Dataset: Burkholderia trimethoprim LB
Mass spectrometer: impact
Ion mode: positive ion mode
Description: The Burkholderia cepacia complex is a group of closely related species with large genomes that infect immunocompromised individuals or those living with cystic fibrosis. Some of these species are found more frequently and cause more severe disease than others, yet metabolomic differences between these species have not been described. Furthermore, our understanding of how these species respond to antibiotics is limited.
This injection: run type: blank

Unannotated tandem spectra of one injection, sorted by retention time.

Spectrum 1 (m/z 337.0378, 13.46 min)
100.9904 = 3, 112.9897 = 5, 131.0008 = 100, 132.0035 = 3, 149.0116 = 25, 151.0069 = 59, 167.0220 = 3, 169.0173 = 14, 244.9940 = 43, 245.9983 = 3, 263.0048 = 26

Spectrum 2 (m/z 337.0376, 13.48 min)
98.9741 = 3, 112.9908 = 4, 131.0009 = 100, 132.0039 = 3, 149.0121 = 27, 151.0070 = 66, 169.0175 = 13, 244.9939 = 52, 245.9967 = 4, 263.0049 = 28

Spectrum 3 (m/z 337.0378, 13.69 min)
112.9903 = 5, 131.0009 = 100, 132.0044 = 5, 149.0112 = 19, 151.0069 = 65, 167.0231 = 4, 169.0177 = 12, 244.9942 = 46, 263.0045 = 29, 337.0415 = 3

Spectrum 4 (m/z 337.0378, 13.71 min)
112.9899 = 7, 131.0007 = 100, 132.0036 = 3, 149.0115 = 24, 151.0070 = 69, 152.0111 = 3, 167.0215 = 4, 169.0173 = 11, 244.9942 = 57, 245.9991 = 4, 263.0045 = 26

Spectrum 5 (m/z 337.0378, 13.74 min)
112.9907 = 4, 131.0008 = 100, 132.0043 = 3, 149.0114 = 23, 151.0071 = 58, 167.0208 = 3, 169.0181 = 10, 244.9939 = 53, 263.0037 = 22

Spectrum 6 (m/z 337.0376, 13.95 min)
112.9906 = 4, 131.0008 = 100, 132.0045 = 3, 149.0117 = 26, 151.0072 = 63, 169.0182 = 12, 223.0480 = 4, 244.9943 = 55, 263.0047 = 25

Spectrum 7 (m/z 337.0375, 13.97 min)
112.9893 = 5, 131.0009 = 100, 149.0114 = 24, 151.0069 = 63, 167.0222 = 4, 169.0177 = 10, 244.9945 = 52, 245.9951 = 3, 263.0048 = 26

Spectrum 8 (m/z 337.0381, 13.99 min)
98.9750 = 4, 112.9909 = 4, 131.0011 = 100, 132.0048 = 3, 149.0120 = 25, 151.0073 = 60, 167.0249 = 4, 169.0179 = 13, 244.9942 = 56, 263.0049 = 23

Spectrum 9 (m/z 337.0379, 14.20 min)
98.9744 = 3, 112.9899 = 4, 131.0007 = 100, 132.0034 = 3, 149.0119 = 26, 151.0070 = 57, 169.0174 = 13, 244.9941 = 47, 263.0050 = 23

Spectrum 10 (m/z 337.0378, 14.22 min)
98.9740 = 3, 112.9902 = 5, 131.0006 = 100, 132.0040 = 4, 149.0110 = 20, 151.0070 = 57, 169.0184 = 9, 244.9933 = 45, 263.0044 = 29

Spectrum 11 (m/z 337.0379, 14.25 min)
112.9896 = 5, 131.0005 = 100, 132.0035 = 4, 149.0106 = 21, 151.0066 = 54, 167.0227 = 4, 169.0181 = 11, 223.0478 = 4, 244.9929 = 51, 263.0039 = 31

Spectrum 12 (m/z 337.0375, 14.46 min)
112.9899 = 4, 131.0009 = 100, 149.0116 = 22, 151.0071 = 66, 169.0180 = 12, 244.9941 = 63, 263.0046 = 26

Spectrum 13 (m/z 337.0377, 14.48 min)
98.9748 = 3, 112.9905 = 5, 131.0010 = 100, 149.0118 = 27, 151.0071 = 60, 169.0178 = 13, 244.9936 = 56, 263.0047 = 24

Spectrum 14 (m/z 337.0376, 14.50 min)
112.9896 = 3, 131.0007 = 100, 149.0117 = 24, 151.0069 = 60, 169.0176 = 15, 244.9934 = 55, 263.0045 = 35

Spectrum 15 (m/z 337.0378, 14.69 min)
98.9740 = 4, 131.0007 = 100, 132.0053 = 4, 149.0119 = 23, 151.0072 = 63, 169.0167 = 11, 244.9936 = 52, 263.0043 = 31

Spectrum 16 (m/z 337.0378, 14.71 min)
112.9902 = 4, 131.0010 = 100, 132.0038 = 4, 149.0119 = 21, 151.0071 = 64, 169.0180 = 14, 244.9933 = 50, 245.9976 = 5, 263.0047 = 29

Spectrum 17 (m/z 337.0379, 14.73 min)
98.9740 = 4, 112.9915 = 5, 131.0007 = 100, 149.0110 = 29, 151.0071 = 67, 167.0218 = 5, 169.0181 = 14, 244.9938 = 62, 263.0047 = 34

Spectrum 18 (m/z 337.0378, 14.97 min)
112.9898 = 4, 131.0007 = 100, 132.0034 = 4, 149.0114 = 25, 151.0070 = 69, 169.0167 = 14, 244.9929 = 49, 263.0043 = 27

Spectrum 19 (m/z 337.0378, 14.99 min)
98.9748 = 4, 112.9903 = 7, 131.0007 = 100, 149.0116 = 31, 151.0076 = 70, 169.0172 = 13, 244.9940 = 56, 263.0043 = 28

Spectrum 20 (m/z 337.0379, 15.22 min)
112.9907 = 5, 131.0010 = 100, 149.0118 = 29, 151.0074 = 61, 167.0220 = 4, 169.0180 = 10, 244.9936 = 47, 263.0045 = 23

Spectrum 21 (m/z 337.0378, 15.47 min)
112.9898 = 5, 131.0008 = 100, 149.0105 = 28, 151.0072 = 60, 169.0175 = 12, 223.0473 = 5, 244.9942 = 49, 263.0044 = 33

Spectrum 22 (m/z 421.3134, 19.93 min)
209.1282 = 8, 292.2009 = 16, 293.1868 = 12, 302.1864 = 17, 376.2597 = 100, 377.2631 = 21, 421.3163 = 20

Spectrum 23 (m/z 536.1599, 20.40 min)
73.0461 = 28, 147.0650 = 43, 149.0443 = 45, 167.0548 = 10, 207.0317 = 8, 221.0851 = 13, 225.0423 = 9, 239.0936 = 9, 281.0508 = 100, 282.0515 = 25, 283.0491 = 11, 299.0621 = 66, 300.0624 = 25, 326.9657 = 10, 341.0181 = 9, 344.9769 = 12, 415.0363 = 12, 503.1073 = 32, 504.1091 = 16, 505.1063 = 9, 519.1390 = 21, 536.1649 = 17

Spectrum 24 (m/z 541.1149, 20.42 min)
282.0509 = 2, 283.0482 = 3, 301.0599 = 2, 541.1199 = 100

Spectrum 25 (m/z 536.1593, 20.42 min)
73.0463 = 28, 147.0652 = 46, 149.0443 = 41, 167.0559 = 9, 221.0839 = 12, 223.0642 = 8, 225.0432 = 11, 281.0505 = 100, 282.0517 = 24, 283.0491 = 10, 299.0614 = 79, 300.0624 = 19, 301.0579 = 7, 326.9655 = 15, 344.9776 = 13, 415.0365 = 12, 503.1068 = 37, 504.1094 = 13, 505.1050 = 10, 519.1365 = 20, 520.1402 = 10, 536.1651 = 20

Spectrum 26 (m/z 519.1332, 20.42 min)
73.0462 = 42, 147.0649 = 53, 149.0442 = 53, 167.0558 = 11, 207.0318 = 7, 221.0834 = 16, 223.0639 = 8, 225.0426 = 14, 239.0934 = 7, 265.0196 = 13, 281.0506 = 100, 282.0508 = 21, 283.0470 = 13, 299.0613 = 79, 300.0619 = 18, 301.0596 = 10, 326.9657 = 13, 341.0169 = 7, 344.9753 = 13, 415.0352 = 25, 503.1036 = 12, 504.1073 = 10

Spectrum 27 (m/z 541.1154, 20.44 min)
73.0469 = 1, 147.0662 = 2, 149.0443 = 1, 151.0404 = 1, 282.0504 = 1, 283.0486 = 2, 284.0497 = 2, 301.0584 = 1, 541.1202 = 100

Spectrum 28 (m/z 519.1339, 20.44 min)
73.0464 = 29, 147.0650 = 51, 148.0655 = 7, 149.0447 = 42, 150.0447 = 7, 167.0551 = 9, 221.0838 = 13, 223.0637 = 8, 265.0186 = 11, 281.0511 = 100, 282.0515 = 23, 283.0462 = 12, 299.0616 = 77, 300.0614 = 16, 301.0600 = 8, 326.9674 = 12, 344.9754 = 10, 359.0265 = 7, 415.0359 = 22, 416.0374 = 8, 503.1077 = 17, 504.1064 = 9

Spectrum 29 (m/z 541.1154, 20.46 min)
73.0470 = 1, 147.0660 = 2, 148.0646 = 1, 149.0453 = 2, 282.0512 = 2, 283.0488 = 3, 284.0492 = 2, 300.0600 = 1, 301.0594 = 1, 302.0605 = 1, 541.1208 = 100

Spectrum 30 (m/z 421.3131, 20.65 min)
209.1303 = 7, 292.2019 = 19, 293.1886 = 13, 302.1857 = 24, 376.2607 = 100, 377.2651 = 18

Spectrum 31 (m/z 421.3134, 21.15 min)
209.1283 = 9, 275.1744 = 5, 292.2026 = 15, 293.1850 = 11, 302.1867 = 20, 376.2595 = 100, 377.2611 = 23, 421.3174 = 21

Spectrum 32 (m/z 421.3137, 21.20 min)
209.1275 = 6, 218.1281 = 4, 292.2015 = 11, 293.1883 = 13, 302.1855 = 17, 376.2595 = 100, 377.2606 = 18, 421.3172 = 19

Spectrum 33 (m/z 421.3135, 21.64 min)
209.1279 = 7, 275.1746 = 5, 292.2032 = 16, 293.1865 = 12, 302.1861 = 17, 376.2603 = 100, 377.2622 = 23, 421.3181 = 18

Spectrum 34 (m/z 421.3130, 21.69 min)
209.1282 = 8, 275.1784 = 4, 292.2016 = 15, 293.1843 = 12, 302.1861 = 21, 376.2600 = 100, 377.2635 = 22, 421.3148 = 21

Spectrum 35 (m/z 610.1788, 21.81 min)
73.0463 = 60, 147.0650 = 31, 149.0445 = 30, 167.0553 = 6, 221.0839 = 55, 222.0851 = 11, 239.0952 = 28, 266.9989 = 39, 267.9985 = 8, 281.0510 = 38, 282.0502 = 8, 285.0093 = 36, 286.0104 = 9, 299.0617 = 25, 300.0634 = 7, 326.9653 = 6, 355.0698 = 100, 356.0705 = 33, 357.0685 = 15, 400.9854 = 13, 418.9959 = 7, 610.1829 = 75

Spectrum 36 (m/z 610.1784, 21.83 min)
73.0462 = 81, 147.0649 = 43, 149.0443 = 35, 221.0838 = 68, 222.0853 = 11, 239.0943 = 26, 266.9985 = 60, 267.9992 = 14, 268.9954 = 7, 281.0503 = 50, 282.0515 = 12, 285.0096 = 38, 286.0106 = 8, 299.0615 = 29, 300.0624 = 7, 326.9657 = 10, 355.0695 = 100, 356.0704 = 31, 357.0681 = 16, 400.9850 = 19, 418.9947 = 7, 610.1829 = 64

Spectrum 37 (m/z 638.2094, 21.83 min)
638.2149 = 100

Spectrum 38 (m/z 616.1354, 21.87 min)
73.0466 = 50, 74.0480 = 16, 75.0436 = 16, 147.0659 = 15, 148.0669 = 13, 149.0452 = 14, 149.0638 = 13, 221.0842 = 12, 222.0866 = 15, 223.0831 = 19, 239.0952 = 10, 241.0924 = 11, 268.9958 = 19, 283.0498 = 15, 287.0091 = 14, 301.0608 = 12, 356.0713 = 12, 357.0682 = 43, 358.0687 = 27, 359.0677 = 24, 614.1827 = 58, 616.1418 = 100

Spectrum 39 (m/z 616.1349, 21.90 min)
73.0462 = 41, 74.0477 = 12, 75.0431 = 9, 147.0646 = 15, 149.0442 = 12, 221.0836 = 12, 222.0854 = 11, 223.0825 = 18, 224.0826 = 9, 241.0937 = 9, 268.9964 = 18, 283.0492 = 14, 287.0080 = 19, 301.0628 = 10, 302.0603 = 9, 355.0695 = 9, 356.0713 = 9, 357.0680 = 32, 358.0679 = 26, 359.0654 = 25, 614.1796 = 43, 616.1415 = 100

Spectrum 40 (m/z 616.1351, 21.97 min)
73.0463 = 55, 74.0479 = 12, 75.0437 = 16, 147.0651 = 25, 149.0445 = 17, 149.0630 = 13, 151.0422 = 12, 221.0838 = 16, 222.0856 = 12, 223.0822 = 27, 224.0834 = 10, 241.0926 = 11, 268.9964 = 22, 282.0529 = 11, 283.0477 = 18, 287.0070 = 20, 301.0608 = 15, 357.0679 = 38, 358.0698 = 27, 359.0660 = 32, 614.1809 = 52, 616.1416 = 100

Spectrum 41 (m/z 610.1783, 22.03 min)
73.0464 = 74, 147.0653 = 43, 149.0448 = 29, 221.0842 = 64, 222.0849 = 13, 239.0949 = 23, 266.9991 = 58, 267.9993 = 13, 281.0511 = 51, 282.0517 = 12, 285.0097 = 38, 286.0106 = 8, 299.0619 = 28, 300.0625 = 7, 326.9657 = 9, 355.0702 = 100, 356.0711 = 32, 357.0689 = 16, 400.9847 = 17, 401.9856 = 7, 418.9959 = 7, 610.1841 = 65

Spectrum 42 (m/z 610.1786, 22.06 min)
73.0466 = 81, 147.0656 = 45, 149.0451 = 34, 221.0846 = 66, 222.0851 = 12, 239.0953 = 25, 266.9998 = 58, 268.0002 = 14, 281.0518 = 51, 282.0524 = 12, 285.0103 = 39, 286.0108 = 10, 299.0623 = 30, 300.0632 = 7, 326.9668 = 8, 355.0706 = 100, 356.0711 = 34, 357.0682 = 16, 400.9858 = 17, 401.9862 = 7, 418.9964 = 7, 610.1854 = 71

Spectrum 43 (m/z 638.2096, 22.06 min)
638.2166 = 100

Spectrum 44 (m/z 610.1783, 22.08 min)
73.0463 = 91, 147.0651 = 46, 149.0446 = 37, 221.0840 = 68, 222.0848 = 14, 239.0947 = 28, 266.9990 = 62, 267.9989 = 14, 268.9960 = 10, 281.0507 = 53, 282.0510 = 14, 285.0096 = 43, 286.0097 = 11, 299.0619 = 33, 300.0618 = 8, 326.9658 = 9, 355.0694 = 100, 356.0697 = 32, 357.0677 = 14, 400.9847 = 17, 418.9948 = 9, 610.1834 = 63

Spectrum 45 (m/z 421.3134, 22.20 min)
209.1281 = 8, 292.2042 = 13, 293.1875 = 10, 302.1866 = 21, 376.2594 = 100, 377.2628 = 22

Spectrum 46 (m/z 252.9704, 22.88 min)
74.9371 = 6, 76.9329 = 7, 115.9634 = 91, 117.9591 = 100, 119.9548 = 26, 133.9713 = 8, 211.9466 = 18, 213.9414 = 8, 229.9563 = 16, 231.9517 = 6, 247.9672 = 5

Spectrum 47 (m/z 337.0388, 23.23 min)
100.9910 = 2, 112.9905 = 6, 131.0010 = 100, 132.0043 = 4, 149.0117 = 28, 151.0072 = 69, 152.0107 = 2, 167.0224 = 2, 169.0179 = 12, 223.0500 = 3, 244.9941 = 57, 245.9978 = 2, 263.0044 = 29, 264.0096 = 2, 337.0413 = 4

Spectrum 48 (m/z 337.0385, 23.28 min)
82.9802 = 2, 98.9754 = 3, 112.9908 = 4, 131.0013 = 100, 132.0044 = 2, 149.0119 = 23, 151.0075 = 61, 152.0112 = 2, 167.0228 = 3, 169.0187 = 11, 223.0485 = 2, 244.9943 = 54, 245.9968 = 4, 263.0049 = 29, 264.0105 = 2, 337.0425 = 3

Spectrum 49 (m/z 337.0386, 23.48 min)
98.9752 = 3, 112.9908 = 5, 131.0010 = 100, 132.0041 = 3, 149.0118 = 26, 151.0075 = 68, 152.0113 = 2, 167.0223 = 3, 169.0180 = 9, 223.0476 = 2, 244.9943 = 47, 245.9983 = 2, 263.0049 = 30, 337.0429 = 3

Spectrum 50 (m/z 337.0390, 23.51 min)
98.9753 = 2, 100.9908 = 2, 112.9905 = 4, 131.0014 = 100, 132.0046 = 3, 149.0122 = 24, 151.0075 = 59, 167.0233 = 4, 169.0179 = 11, 223.0487 = 3, 244.9944 = 44, 245.9971 = 2, 263.0049 = 24
